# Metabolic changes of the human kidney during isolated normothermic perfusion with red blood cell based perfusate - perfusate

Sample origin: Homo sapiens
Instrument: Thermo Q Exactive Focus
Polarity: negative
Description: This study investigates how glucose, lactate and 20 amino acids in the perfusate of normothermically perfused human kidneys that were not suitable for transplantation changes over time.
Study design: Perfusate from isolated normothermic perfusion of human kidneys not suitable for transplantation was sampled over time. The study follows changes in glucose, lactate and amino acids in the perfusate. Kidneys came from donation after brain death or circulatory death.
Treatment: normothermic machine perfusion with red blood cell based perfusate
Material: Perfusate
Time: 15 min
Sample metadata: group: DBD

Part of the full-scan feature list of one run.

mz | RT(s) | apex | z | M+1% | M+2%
212.839 | 226 | 3.6e4 | - | - | -
263.817 | 226 | 3.3e4 | - | - | -
233.799 | 226 | 3.3e4 | - | - | -
198.026 | 226 | 3.3e4 | - | - | -
119.976 | 226 | 3.1e4 | - | - | -
214.022 | 227 | 6.8e4 | - | - | -
234.802 | 227 | 5.6e4 | - | - | -
151.028 | 227 | 5.5e4 | - | - | -
134.936 | 227 | 4.6e4 | - | - | -
299.060 | 227 | 4.4e4 | - | - | -
112.083 | 227 | 4.2e4 | - | - | -
172.098 | 227 | 4.0e4 | - | - | -
232.801 | 227 | 3.7e4 | - | - | -
112.020 | 228 | 4.1e4 | - | - | -
216.024 | 228 | 8.3e4 | - | - | -
228.993 | 228 | 3.2e4 | - | - | -
208.061 | 229 | 3.3e4 | - | - | -
437.972 | 229 | 5.7e4 | - | - | -
112.083 | 229 | 4.2e4 | - | - | -
231.802 | 230 | 4.5e4 | - | - | -
126.031 | 231 | 5.5e4 | - | - | -
257.820 | 231 | 4.7e4 | - | - | -
232.801 | 231 | 3.8e4 | - | - | -
193.013 | 231 | 3.2e4 | - | - | -
214.027 | 231 | 2.4e5 | - | - | -
258.821 | 232 | 4.2e4 | - | - | -
167.837 | 232 | 4.2e4 | - | - | -
138.890 | 232 | 9.3e4 | - | - | -
189.113 | 232 | 4.4e4 | - | - | -
134.937 | 232 | 3.9e4 | - | - | -
255.822 | 232 | 3.9e4 | - | - | -
153.868 | 233 | 5.5e4 | - | - | -
261.822 | 235 | 5.4e4 | - | - | -
382.010 | 236 | 1.2e5 | - | - | -
112.083 | 236 | 4.8e4 | - | - | -
119.986 | 236 | 4.1e4 | - | - | -
129.019 | 236 | 4.1e4 | - | - | -
232.802 | 236 | 3.2e4 | - | - | -
259.820 | 236 | 4.8e4 | - | - | -
157.050 | 237 | 5.8e4 | - | - | -
193.854 | 238 | 3.6e4 | - | - | -
134.936 | 238 | 4.6e4 | - | - | -
144.030 | 239 | 3.7e4 | - | - | -
172.073 | 239 | 1.2e5 | - | - | -
167.836 | 239 | 3.2e4 | - | - | -
121.944 | 239 | 1.6e5 | - | - | -
157.036 | 240 | 1.2e5 | - | - | -
112.084 | 240 | 5.0e4 | - | - | -
110.036 | 240 | 4.8e4 | - | - | -
177.905 | 240 | 7.6e4 | - | - | -
112.020 | 241 | 5.0e4 | - | - | -
134.853 | 241 | 3.9e4 | - | - | -
114.056 | 242 | 5.1e4 | - | - | -
113.048 | 242 | 1.8e5 | - | - | -
148.970 | 242 | 3.3e4 | - | - | -
211.977 | 244 | 1.3e5 | - | - | -
181.072 | 244 | 5.4e4 | - | - | -
155.865 | 244 | 4.0e4 | - | - | -
133.050 | 245 | 1.6e5 | - | - | -
158.057 | 245 | 3.4e4 | - | - | -
179.902 | 246 | 5.0e4 | - | - | -
117.056 | 246 | 1.3e5 | - | - | -
171.052 | 247 | 4.1e4 | - | - | -
304.078 | 247 | 3.4e4 | - | - | -
174.887 | 248 | 5.5e4 | - | - | -
125.024 | 248 | 2.6e5 | - | - | -
432.151 | 250 | 9.3e4 | - | - | -
105.019 | 250 | 3.9e4 | - | - | -
124.984 | 251 | 3.5e4 | - | - | -
134.061 | 252 | 6.8e4 | - | - | -
330.918 | 256 | 1.1e5 | - | - | -
407.033 | 256 | 5.8e4 | - | - | -
332.915 | 257 | 4.4e4 | - | - | -
316.889 | 258 | 4.8e4 | - | - | -
241.046 | 259 | 1.2e5 | - | - | -
148.007 | 259 | 6.8e4 | - | - | -
236.009 | 259 | 4.1e4 | - | - | -
232.028 | 260 | 3.6e4 | - | - | -
323.058 | 262 | 4.0e4 | - | - | -
138.056 | 263 | 5.3e4 | - | - | -
277.976 | 265 | 3.8e4 | - | - | -
305.047 | 268 | 5.6e4 | - | - | -
99.006 | 268 | 4.5e4 | - | - | -
105.019 | 270 | 4.5e4 | - | - | -
214.047 | 270 | 4.1e4 | - | - | -
85.999 | 273 | 1.0e5 | - | - | -
140.986 | 276 | 6.0e4 | - | - | -
146.028 | 278 | 2.6e5 | - | - | -
94.980 | 279 | 2.8e5 | - | - | -
127.001 | 279 | 1.4e5 | - | - | -
332.084 | 280 | 5.4e4 | - | - | -
176.002 | 282 | 3.3e4 | - | - | -
223.020 | 282 | 3.1e4 | - | - | -
89.047 | 282 | 3.4e4 | - | - | -
223.082 | 283 | 1.4e5 | 1 | 9 | -
192.911 | 283 | 4.7e4 | - | - | -
89.002 | 284 | 3.4e4 | - | - | -
127.001 | 285 | 1.3e5 | - | - | -
201.906 | 287 | 4.1e4 | - | - | -
181.050 | 287 | 6.5e4 | - | - | -
89.047 | 287 | 3.7e4 | - | - | -
243.062 | 288 | 9.6e4 | - | - | -
176.983 | 291 | 3.6e4 | - | - | -
221.104 | 292 | 1.9e5 | - | - | -
325.032 | 292 | 3.4e4 | - | - | -
268.077 | 293 | 1.3e5 | - | - | -
196.903 | 293 | 4.3e4 | - | - | -
123.056 | 294 | 2.3e5 | - | - | -
172.958 | 294 | 5.0e4 | - | - | -
127.001 | 294 | 1.3e5 | - | - | -
96.986 | 294 | 9.0e4 | - | - | -
89.047 | 296 | 4.2e4 | - | - | -
81.046 | 298 | 6.6e4 | - | - | -
189.861 | 298 | 1.0e5 | - | - | -
210.088 | 298 | 1.5e5 | - | - | -
330.069 | 298 | 1.0e5 | - | - | -
89.046 | 300 | 6.0e4 | - | - | -
115.040 | 301 | 1.3e5 | - | - | -
137.024 | 301 | 5.1e4 | - | - | -
89.047 | 303 | 7.1e4 | - | - | -
137.072 | 303 | 4.6e4 | - | - | -
89.001 | 307 | 9.6e4 | - | - | -
191.858 | 307 | 7.4e4 | - | - | -
216.853 | 310 | 1.3e5 | - | - | -
89.001 | 310 | 1.2e5 | - | - | -
89.046 | 310 | 1.3e5 | - | - | -
147.066 | 311 | 1.1e5 | - | - | -
89.001 | 313 | 1.3e5 | - | - | -
89.046 | 313 | 1.2e5 | - | - | -
92.058 | 313 | 3.2e4 | - | - | -
92.010 | 313 | 4.1e4 | - | - | -
89.002 | 313 | 1.5e5 | - | - | -
183.934 | 314 | 5.5e4 | - | - | -
134.080 | 314 | 3.8e4 | - | - | -
255.098 | 314 | 3.2e4 | - | - | -
89.006 | 315 | 3.3e4 | - | - | -
187.097 | 315 | 3.3e4 | - | - | -
183.097 | 317 | 6.4e4 | - | - | -
135.045 | 318 | 4.9e4 | - | - | -
105.019 | 318 | 3.3e4 | - | - | -
89.047 | 318 | 1.9e5 | - | - | -
89.001 | 318 | 1.8e5 | - | - | -
181.062 | 319 | 3.5e4 | - | - | -
143.035 | 319 | 6.1e4 | - | - | -
92.059 | 320 | 4.7e4 | - | - | -
118.927 | 320 | 3.3e4 | - | - | -
89.047 | 320 | 2.2e5 | - | - | -
181.062 | 321 | 3.2e4 | - | - | -
164.091 | 322 | 5.4e4 | - | - | -
157.011 | 322 | 8.1e4 | - | - | -
89.042 | 322 | 3.8e4 | - | - | -
135.895 | 323 | 2.9e5 | - | - | -
89.047 | 323 | 2.5e5 | - | - | -
213.004 | 323 | 8.1e4 | - | - | -
89.045 | 323 | 7.7e4 | - | - | -
151.990 | 323 | 4.0e4 | - | - | -
188.949 | 324 | 1.3e5 | - | - | -
173.072 | 324 | 4.9e4 | - | - | -
89.006 | 324 | 4.1e4 | - | - | -
174.037 | 324 | 1.8e5 | - | - | -
105.019 | 324 | 4.8e4 | - | - | -
185.154 | 324 | 3.9e4 | - | - | -
201.122 | 324 | 9.0e4 | - | - | -
392.959 | 324 | 3.8e4 | - | - | -
249.078 | 324 | 3.2e4 | - | - | -
92.058 | 325 | 5.7e4 | - | - | -
191.959 | 325 | 4.7e4 | - | - | -
156.056 | 325 | 3.6e4 | - | - | -
174.041 | 326 | 4.7e4 | - | - | -
141.923 | 326 | 4.3e4 | - | - | -
181.063 | 326 | 4.2e4 | - | - | -
316.061 | 326 | 3.9e4 | - | - | -
192.059 | 326 | 5.0e4 | - | - | -
89.002 | 327 | 2.4e5 | - | - | -
161.108 | 327 | 1.1e5 | 1 | 11 | -
243.968 | 327 | 5.1e4 | - | - | -
163.008 | 327 | 4.7e4 | - | - | -
71.014 | 327 | 3.9e4 | - | - | -
89.047 | 327 | 2.6e5 | - | - | -
83.025 | 327 | 3.4e4 | - | - | -
373.963 | 327 | 3.1e4 | - | - | -
115.921 | 328 | 9.4e4 | - | - | -
128.011 | 328 | 3.6e4 | - | - | -
172.088 | 328 | 1.3e5 | - | - | -
114.024 | 328 | 5.5e4 | - | - | -
92.011 | 328 | 4.9e4 | - | - | -
217.854 | 328 | 3.7e4 | - | - | -
313.051 | 329 | 5.4e4 | - | - | -
170.082 | 329 | 2.1e5 | - | - | -
215.138 | 329 | 5.2e4 | - | - | -
89.047 | 329 | 2.8e5 | - | - | -
192.065 | 329 | 2.3e5 | - | - | -
180.059 | 329 | 1.6e5 | - | - | -
379.120 | 329 | 9.7e4 | - | - | -
188.052 | 329 | 8.5e4 | - | - | -
179.034 | 329 | 4.2e4 | - | - | -
283.029 | 329 | 4.0e4 | - | - | -
105.019 | 329 | 3.6e4 | - | - | -
285.270 | 329 | 3.5e4 | - | - | -
287.989 | 330 | 6.6e4 | - | - | -
239.103 | 330 | 5.5e4 | - | - | -
89.002 | 330 | 2.6e5 | - | - | -
149.993 | 330 | 1.0e5 | - | - | -
272.097 | 330 | 5.2e4 | - | - | -
181.063 | 330 | 4.1e4 | - | - | -
89.046 | 331 | 2.5e5 | - | - | -
288.986 | 331 | 2.5e5 | - | - | -
148.980 | 331 | 1.5e5 | - | - | -
192.056 | 331 | 9.3e4 | - | - | -
191.858 | 331 | 6.8e4 | - | - | -
292.923 | 331 | 5.0e4 | - | - | -
89.042 | 331 | 5.0e4 | - | - | -
93.038 | 331 | 3.2e4 | - | - | -
291.996 | 331 | 5.8e4 | - | - | -
248.080 | 331 | 3.3e4 | - | - | -
188.022 | 332 | 8.0e4 | - | - | -
377.113 | 332 | 5.6e4 | - | - | -
177.012 | 332 | 4.7e4 | - | - | -
207.139 | 332 | 3.7e4 | - | - | -
214.081 | 332 | 3.2e4 | - | - | -
207.058 | 332 | 6.5e4 | - | - | -
186.973 | 332 | 4.5e4 | - | - | -
258.996 | 332 | 3.7e4 | - | - | -
125.001 | 332 | 1.1e5 | - | - | -
270.975 | 332 | 6.2e4 | - | - | -
211.008 | 332 | 4.2e4 | - | - | -
183.069 | 332 | 4.1e4 | - | - | -
118.927 | 332 | 3.8e4 | - | - | -
925.705 | 332 | 3.7e4 | - | - | -
161.913 | 333 | 2.2e5 | - | - | -
221.012 | 333 | 6.0e4 | - | - | -
90.019 | 333 | 3.3e4 | - | - | -
160.954 | 333 | 9.2e4 | - | - | -
105.019 | 333 | 4.9e4 | - | - | -
187.111 | 333 | 4.1e4 | - | - | -
167.837 | 333 | 1.1e5 | - | - | -
276.135 | 333 | 4.5e4 | - | - | -
162.913 | 333 | 3.4e4 | - | - | -
135.027 | 334 | 1.2e5 | - | - | -
126.998 | 334 | 4.3e4 | - | - | -
220.022 | 334 | 4.5e4 | - | - | -
147.056 | 334 | 4.3e4 | - | - | -
181.063 | 334 | 5.6e4 | - | - | -
346.944 | 334 | 3.3e4 | - | - | -
169.834 | 335 | 1.2e5 | - | - | -
217.012 | 335 | 9.7e4 | - | - | -
159.075 | 335 | 9.4e4 | - | - | -
89.001 | 335 | 2.4e5 | - | - | -
192.059 | 335 | 5.4e4 | - | - | -
105.019 | 335 | 4.0e4 | - | - | -
134.030 | 335 | 3.6e4 | - | - | -
118.031 | 335 | 8.0e4 | - | - | -
269.087 | 336 | 2.1e5 | - | - | -
378.106 | 336 | 3.7e4 | - | - | -
280.083 | 336 | 3.7e4 | - | - | -
205.052 | 336 | 5.5e4 | - | - | -
186.973 | 336 | 4.6e4 | - | - | -
251.115 | 336 | 6.5e4 | - | - | -
89.006 | 336 | 5.7e4 | - | - | -
115.021 | 337 | 2.7e5 | - | - | -
187.107 | 337 | 2.6e5 | - | - | -
144.066 | 337 | 1.8e5 | - | - | -
151.061 | 337 | 1.3e5 | - | - | -
151.026 | 337 | 7.2e4 | - | - | -
171.831 | 337 | 6.7e4 | - | - | -
145.050 | 337 | 5.1e4 | - | - | -
191.107 | 337 | 4.2e4 | - | - | -
89.047 | 338 | 2.5e5 | - | - | -
174.002 | 338 | 1.9e5 | - | - | -
253.119 | 338 | 5.7e4 | - | - | -
276.077 | 338 | 4.6e4 | - | - | -
94.039 | 338 | 1.2e5 | - | - | -
140.009 | 338 | 3.7e4 | - | - | -
71.014 | 338 | 3.7e4 | - | - | -
214.946 | 338 | 1.0e5 | - | - | -
89.046 | 339 | 2.4e5 | - | - | -
172.030 | 339 | 6.0e4 | - | - | -
237.005 | 339 | 4.9e4 | - | - | -
186.975 | 340 | 4.5e4 | - | - | -
92.011 | 340 | 5.3e4 | - | - | -
129.017 | 341 | 8.8e4 | - | - | -
136.041 | 341 | 3.2e4 | - | - | -
308.088 | 342 | 5.1e4 | - | - | -
89.047 | 342 | 2.2e5 | - | - | -
180.078 | 343 | 6.3e4 | - | - | -
151.042 | 343 | 4.1e4 | - | - | -
281.069 | 343 | 3.5e4 | - | - | -
186.923 | 343 | 3.3e4 | - | - | -
89.002 | 344 | 2.4e5 | - | - | -
89.047 | 344 | 1.9e5 | - | - | -
213.186 | 344 | 3.6e4 | - | - | -
105.019 | 345 | 3.9e4 | - | - | -
224.104 | 345 | 3.2e4 | - | - | -
277.073 | 346 | 1.2e5 | - | - | -
333.131 | 346 | 3.5e4 | - | - | -
89.003 | 346 | 1.5e5 | - | - | -
151.026 | 346 | 7.1e4 | - | - | -
89.047 | 346 | 2.3e5 | - | - | -
92.058 | 346 | 5.1e4 | - | - | -
150.002 | 346 | 3.3e4 | - | - | -
89.001 | 347 | 1.7e5 | - | - | -
192.078 | 347 | 4.7e4 | - | - | -
187.001 | 347 | 4.1e4 | - | - | -
89.047 | 348 | 2.0e5 | - | - | -
89.007 | 349 | 3.4e4 | - | - | -
89.002 | 350 | 1.9e5 | - | - | -
181.050 | 350 | 5.1e4 | - | - | -
150.075 | 350 | 4.5e4 | - | - | -
149.108 | 351 | 2.5e5 | - | - | -
148.096 | 351 | 1.1e5 | - | - | -
118.005 | 351 | 4.7e4 | - | - | -
132.035 | 351 | 4.1e4 | - | - | -
133.031 | 351 | 1.4e5 | - | - | -
349.074 | 352 | 1.5e5 | - | - | -
311.070 | 352 | 5.0e4 | - | - | -
181.062 | 352 | 3.2e4 | - | - | -
92.011 | 352 | 3.5e4 | - | - | -
89.003 | 353 | 1.3e5 | - | - | -
89.002 | 355 | 1.5e5 | - | - | -
89.047 | 356 | 1.8e5 | - | - | -
89.047 | 358 | 1.5e5 | - | - | -
142.051 | 358 | 7.6e4 | - | - | -
89.001 | 359 | 1.3e5 | - | - | -
89.047 | 361 | 1.4e5 | - | - | -
131.061 | 368 | 4.9e4 | - | - | -
89.002 | 368 | 1.3e5 | - | - | -
89.047 | 369 | 1.1e5 | - | - | -
89.001 | 370 | 1.0e5 | - | - | -
89.046 | 372 | 1.0e5 | - | - | -
146.025 | 372 | 5.8e4 | - | - | -
89.002 | 374 | 9.8e4 | - | - | -
132.012 | 377 | 1.0e5 | - | - | -
89.047 | 383 | 8.5e4 | - | - | -
89.047 | 383 | 7.8e4 | - | - | -
155.874 | 385 | 3.5e4 | - | - | -
319.152 | 386 | 4.5e4 | - | - | -
263.103 | 386 | 9.0e4 | - | - | -
189.048 | 386 | 5.2e4 | - | - | -
235.120 | 389 | 6.0e4 | - | - | -
204.067 | 392 | 5.9e4 | - | - | -
89.047 | 393 | 6.9e4 | - | - | -
238.913 | 396 | 3.2e4 | - | - | -
151.039 | 397 | 4.8e4 | - | - | -
200.061 | 398 | 6.6e4 | - | - | -
89.046 | 398 | 6.3e4 | - | - | -
201.057 | 398 | 2.5e5 | - | - | -
218.876 | 398 | 7.9e4 | - | - | -
89.001 | 400 | 5.7e4 | - | - | -
89.001 | 403 | 4.9e4 | - | - | -
216.880 | 403 | 1.4e5 | - | - | -
104.043 | 404 | 1.0e5 | - | - | -
185.043 | 404 | 4.5e4 | - | - | -
89.046 | 406 | 4.9e4 | - | - | -
89.002 | 416 | 4.2e4 | - | - | -
245.894 | 417 | 1.6e5 | - | - | -
147.004 | 417 | 4.6e4 | - | - | -
164.839 | 424 | 4.8e4 | - | - | -
89.047 | 425 | 3.5e4 | - | - | -
277.073 | 442 | 7.6e4 | - | - | -
74.033 | 442 | 3.8e4 | - | - | -
278.118 | 443 | 5.3e4 | - | - | -
167.837 | 444 | 7.4e4 | - | - | -
282.097 | 444 | 9.7e4 | - | - | -
194.046 | 444 | 9.5e4 | - | - | -
83.033 | 445 | 6.5e4 | - | - | -
286.103 | 447 | 7.7e4 | - | - | -
140.986 | 447 | 8.0e4 | - | - | -
151.022 | 451 | 3.7e4 | - | - | -
165.837 | 453 | 1.5e5 | - | - | -
185.093 | 453 | 4.9e4 | - | - | -
107.016 | 454 | 4.4e4 | - | - | -
332.084 | 456 | 9.7e4 | - | - | -
246.991 | 456 | 1.8e5 | 1 | 9 | -
388.975 | 456 | 5.2e4 | - | - | -
310.997 | 456 | 4.1e4 | - | - | -
105.017 | 457 | 9.5e4 | - | - | -
127.001 | 457 | 2.4e5 | 1 | 6 | -
163.840 | 459 | 1.6e5 | - | - | -
145.030 | 460 | 4.1e4 | - | - | -
105.019 | 461 | 7.9e4 | - | - | -
225.061 | 461 | 6.9e4 | - | - | -
278.981 | 462 | 1.5e5 | - | - | -
325.026 | 462 | 6.9e4 | - | - | -
207.058 | 462 | 3.2e4 | - | - | -
289.050 | 463 | 2.0e5 | - | - | -
245.043 | 463 | 1.1e5 | - | - | -
352.045 | 463 | 8.2e4 | - | - | -
214.047 | 464 | 4.5e4 | - | - | -
283.029 | 464 | 4.4e4 | - | - | -
105.989 | 464 | 3.3e4 | - | - | -
373.125 | 465 | 2.5e5 | - | - | -
250.076 | 465 | 6.7e4 | - | - | -
217.878 | 465 | 4.5e4 | - | - | -
232.105 | 465 | 3.8e4 | - | - | -
264.072 | 465 | 3.5e4 | - | - | -
220.040 | 467 | 4.8e4 | - | - | -
209.067 | 467 | 4.4e4 | - | - | -
192.856 | 467 | 8.5e4 | - | - | -
288.053 | 467 | 5.6e4 | - | - | -
218.043 | 468 | 1.2e5 | - | - | -
